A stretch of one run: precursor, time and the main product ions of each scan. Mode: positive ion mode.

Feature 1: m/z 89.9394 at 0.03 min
ProductMz,I(rel)
55.9326,6
66.0207,5
68.9483,4
68.9521,7
68.9935,35
77.9987,100
78.9988,27
82.9965,83
83.9967,10
84.9783,4
87.0040,40
87.9637,4
88.0043,8
88.0475,4

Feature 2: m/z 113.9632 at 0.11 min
ProductMz,I(rel)
67.9966,20
70.9353,23
72.9349,52
72.9370,100
74.0035,25
75.0396,27
80.9076,23
87.0553,30
91.9480,22
105.9349,41
106.0373,21
113.9646,24

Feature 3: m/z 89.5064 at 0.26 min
ProductMz,I(rel)
54.0606,2
55.9326,3
55.9506,2
68.9934,24
77.9986,100
82.9162,2
82.9964,78
87.0039,36

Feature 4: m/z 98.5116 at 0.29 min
ProductMz,I(rel)
60.8862,5
65.9877,6
72.9352,7
88.9655,100
91.9552,11

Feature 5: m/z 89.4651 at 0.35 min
ProductMz,I(rel)
68.9520,3
68.9934,17
77.9987,100
82.9965,60
87.0040,38

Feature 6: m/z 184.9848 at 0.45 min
ProductMz,I(rel)
94.9656,10
99.9691,16
105.0334,7
105.9348,5
106.0369,7
112.9794,15
113.9637,17
114.9562,3
119.9509,13
119.9605,3
119.9752,7
120.0236,51
120.9650,6
122.9604,8
123.9454,2
126.9556,5
127.9751,3
139.9626,4
139.9881,9
140.9747,100
140.9958,85
143.9345,30
143.9591,80
156.8905,5
156.9695,3
157.9535,5
160.9590,3
161.9450,6
161.9693,3
166.9018,4
166.9191,3
166.9588,12
167.9379,29
170.9141,6
174.9852,3
180.9094,3

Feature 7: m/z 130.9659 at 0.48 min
ProductMz,I(rel)
89.9397,3
112.9558,100
119.9509,3
120.0236,11
130.9665,44

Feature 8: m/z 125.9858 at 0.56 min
ProductMz,I(rel)
51.0055,2
52.9367,3
55.9325,3
63.0303,2
84.9596,100
86.1038,3
90.9477,4
91.9483,3
96.0998,3
98.9612,4
105.9346,9
107.9061,4
107.9507,3
114.9541,3
116.9459,3
118.9671,3
119.9508,19
119.9603,4
119.9674,5
119.9752,17
120.0236,63
120.9649,6
123.9452,4
124.0844,3

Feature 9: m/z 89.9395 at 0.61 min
ProductMz,I(rel)
68.9523,3
68.9935,34
77.9988,100
78.9995,3
82.9965,65
87.0040,42

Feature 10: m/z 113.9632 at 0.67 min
ProductMz,I(rel)
50.9419,14
53.9463,18
55.9322,14
63.0175,14
72.9370,100
87.8694,15
87.9464,17
95.9611,15
98.9885,14
105.9349,66

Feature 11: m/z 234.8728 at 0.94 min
ProductMz,I(rel)
89.8696,2
98.9188,7
102.9866,2
119.9508,8
119.9747,3
120.0237,40
126.0688,2
128.9535,4
129.0210,2
136.9312,57
147.0129,3
154.9074,3
154.9418,6
166.9167,4
166.9516,3
172.8622,7
174.9853,3
179.1067,57
189.9360,4
190.8965,13
190.9439,15
193.9068,42
207.8705,3
207.9342,4
207.9680,10
208.9153,3
208.9541,5
211.9172,12
216.8235,5
216.8633,100
216.8975,60
217.1946,4
220.1565,2
221.9274,2
223.0606,2
234.8761,5

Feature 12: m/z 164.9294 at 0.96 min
ProductMz,I(rel)
65.0616,6
68.9479,7
71.0500,7
92.1060,6
94.9713,7
105.1211,6
107.8644,8
119.9509,20
119.9604,10
119.9673,8
119.9753,11
120.0235,100
121.9395,7
123.0522,6
134.9753,7
137.8970,8
146.9595,23
147.0146,13
159.1482,6

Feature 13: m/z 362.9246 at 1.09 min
ProductMz,I(rel)
120.0236,2
158.9641,7
226.9515,100
294.8787,16
316.8697,33

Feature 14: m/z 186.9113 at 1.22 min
ProductMz,I(rel)
96.9609,36
105.9351,3
114.9715,37
119.9511,4
120.0236,11
124.9559,26
124.9671,5
128.9508,14
135.9454,4
140.9877,8
142.9665,21
142.9911,10
145.9298,100
145.9545,11
163.9403,25
168.9484,3
169.9760,11

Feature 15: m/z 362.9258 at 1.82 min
ProductMz,I(rel)
120.0236,6
158.9640,6
226.9516,100
294.8791,21
316.8002,2
316.8698,26

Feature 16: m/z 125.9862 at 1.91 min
ProductMz,I(rel)
84.9597,100
103.9656,3
105.9352,3
116.9462,4
118.1445,3
119.9508,10
119.9680,3
120.0237,39

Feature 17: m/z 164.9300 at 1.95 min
ProductMz,I(rel)
64.8993,8
91.0494,7
95.9900,6
119.9510,30
119.9707,8
119.9752,19
120.0237,100
125.9686,6
126.8956,6
126.9904,7
146.9595,44
147.0131,9
147.0810,12

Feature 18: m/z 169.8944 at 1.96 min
ProductMz,I(rel)
74.8951,5
80.0152,6
84.9596,7
94.9041,5
97.1314,7
102.9369,6
105.1410,6
105.9343,6
110.8646,7
119.9507,15
120.0236,100
120.9645,9
146.9727,6
151.9071,9
151.9142,39

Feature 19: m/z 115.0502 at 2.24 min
ProductMz,I(rel)
51.9399,82
62.9283,79
67.0430,77
80.8845,78
96.8601,78
99.0670,100
105.0787,69

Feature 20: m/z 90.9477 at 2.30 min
ProductMz,I(rel)
50.9814,8
59.9322,9
68.9237,10
73.9468,8
78.9989,100
83.9966,57
88.0042,46

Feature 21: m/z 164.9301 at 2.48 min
ProductMz,I(rel)
61.9340,6
65.0249,5
71.0145,5
72.9181,5
92.0738,5
119.9511,16
120.0236,100
137.0961,7
137.8994,5
146.9592,18
147.0807,6

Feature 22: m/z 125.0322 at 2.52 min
ProductMz,I(rel)
51.9522,4
53.9478,4
56.9554,4
67.8873,4
74.1002,4
77.9548,5
93.0002,5
103.9472,4
104.9473,4
105.9346,6
112.0312,4
119.9509,19
119.9744,8
120.0236,100

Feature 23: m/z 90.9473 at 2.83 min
ProductMz,I(rel)
67.9424,12
69.0196,13
72.9371,15
78.9989,100
83.9966,52
88.0042,50

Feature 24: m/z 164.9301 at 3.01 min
ProductMz,I(rel)
62.9936,5
70.1032,5
70.9099,5
74.0409,5
78.0954,5
119.9507,14
120.0236,100
137.0598,8
145.0521,5
146.9225,5
146.9594,21
147.0804,13

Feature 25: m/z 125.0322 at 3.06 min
ProductMz,I(rel)
56.9977,6
62.0011,5
66.0321,5
90.8929,6
101.1367,5
102.8611,6
104.1027,5
105.9349,12
119.9507,18
120.0236,100

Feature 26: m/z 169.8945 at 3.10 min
ProductMz,I(rel)
57.9063,5
63.9182,4
66.9926,4
69.9079,5
72.8903,5
74.1068,5
115.9249,5
119.9511,7
120.0237,100
124.0751,6
128.9508,13
135.1167,5
146.8168,5
151.9071,7
151.9143,28
158.8703,5

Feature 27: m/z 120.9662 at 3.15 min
ProductMz,I(rel)
71.8822,39
90.0348,44
93.0127,53
93.0697,100
96.0039,43
113.0549,64

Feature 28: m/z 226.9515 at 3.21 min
ProductMz,I(rel)
90.9766,12
100.1120,6
158.9641,50
209.1648,100

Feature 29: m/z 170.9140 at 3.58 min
ProductMz,I(rel)
51.9521,2
54.9969,2
91.0059,2
94.9655,3
98.1103,2
105.9349,4
109.9300,3
111.0997,3
119.9511,6
119.9666,3
119.9753,3
120.0237,59
120.9651,3
124.9764,4
129.9586,7
140.9708,6
143.0858,3
147.9690,5
152.9035,20
155.9741,6
156.0630,2
170.9141,100

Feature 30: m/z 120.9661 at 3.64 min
ProductMz,I(rel)
51.0239,33
59.0096,35
67.9153,38
72.9778,36
80.0955,35
81.0974,39
87.9890,45
93.0699,100
105.0660,38
105.9348,97

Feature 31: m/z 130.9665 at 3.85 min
ProductMz,I(rel)
89.9399,3
105.9350,3
109.9788,2
112.9559,100
119.9509,5
119.9752,2
120.0236,30
130.9665,41

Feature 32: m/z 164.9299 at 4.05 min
ProductMz,I(rel)
57.0426,5
61.9747,3
76.9037,4
105.9347,9
109.0763,4
119.9510,17
119.9754,5
120.0237,100
127.0360,4
134.9790,4
137.0962,6
141.9702,7
146.9595,17
147.0807,6

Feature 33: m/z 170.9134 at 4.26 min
ProductMz,I(rel)
61.9072,2
61.9540,2
67.0422,2
79.9730,2
84.8821,2
84.9405,2
102.9386,2
107.0124,2
113.9639,4
113.9679,2
119.9508,9
119.9680,2
119.9746,3
120.0237,60
124.9762,6
129.9587,9
140.9712,5
143.9746,2
147.9690,4
152.9037,26
152.9797,2
156.9770,2
166.8141,2
170.9141,100

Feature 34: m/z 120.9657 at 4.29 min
ProductMz,I(rel)
50.0662,38
53.9965,44
56.8897,35
57.0067,45
58.9053,47
80.8874,46
84.9807,58
85.9037,41
88.0889,42
93.0696,95
96.9579,52
105.9348,100
115.8875,42
120.9648,81

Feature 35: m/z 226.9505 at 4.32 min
ProductMz,I(rel)
90.9767,12
100.1121,6
120.0237,4
158.9642,55
209.1649,100

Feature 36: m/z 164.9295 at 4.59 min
ProductMz,I(rel)
60.9691,4
82.8743,3
105.9348,10
119.9510,12
119.9671,4
119.9751,6
120.0236,100
124.0407,3
146.9595,19
147.0808,4
151.9398,3
151.9555,3

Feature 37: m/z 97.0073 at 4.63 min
ProductMz,I(rel)
55.9415,3
58.0040,3
61.0440,3
77.9440,3
78.9970,100
83.8918,3
87.9656,69
94.9917,3
95.1064,4
97.0077,10

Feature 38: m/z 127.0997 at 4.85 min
ProductMz,I(rel)
51.0285,2
51.0801,2
70.0563,2
71.8884,3
94.9656,10
96.9610,11
105.9347,5
108.9139,5
108.9614,31
109.1014,6
119.9510,13
120.0237,100
123.9450,3

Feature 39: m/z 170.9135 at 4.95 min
ProductMz,I(rel)
64.9893,1
102.9482,2
105.9345,4
113.9632,2
119.9510,5
120.0236,44
121.0407,2
124.9760,5
124.9907,2
129.9584,6
139.0853,2
140.9711,6
142.9105,3
145.9243,2
147.9698,2
152.8633,11
152.9034,25
153.8357,2
155.9745,4
159.9470,5
166.1741,2
170.9140,100

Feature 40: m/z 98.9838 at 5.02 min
ProductMz,I(rel)
59.8871,3
72.0444,5
80.9926,100
81.0698,10
94.0216,4

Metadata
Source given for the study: environmental samples
MS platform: LTQ Orbitrap Velos Pro
Preparation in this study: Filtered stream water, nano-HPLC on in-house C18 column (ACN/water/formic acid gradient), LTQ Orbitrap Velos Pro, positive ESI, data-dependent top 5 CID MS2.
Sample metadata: setting: Alex Branch stream; health: hydraulic fracturing impacted; time: day 0; microcosm type: abiotic; material: stream water; treatment: DBNPA biocide
Title: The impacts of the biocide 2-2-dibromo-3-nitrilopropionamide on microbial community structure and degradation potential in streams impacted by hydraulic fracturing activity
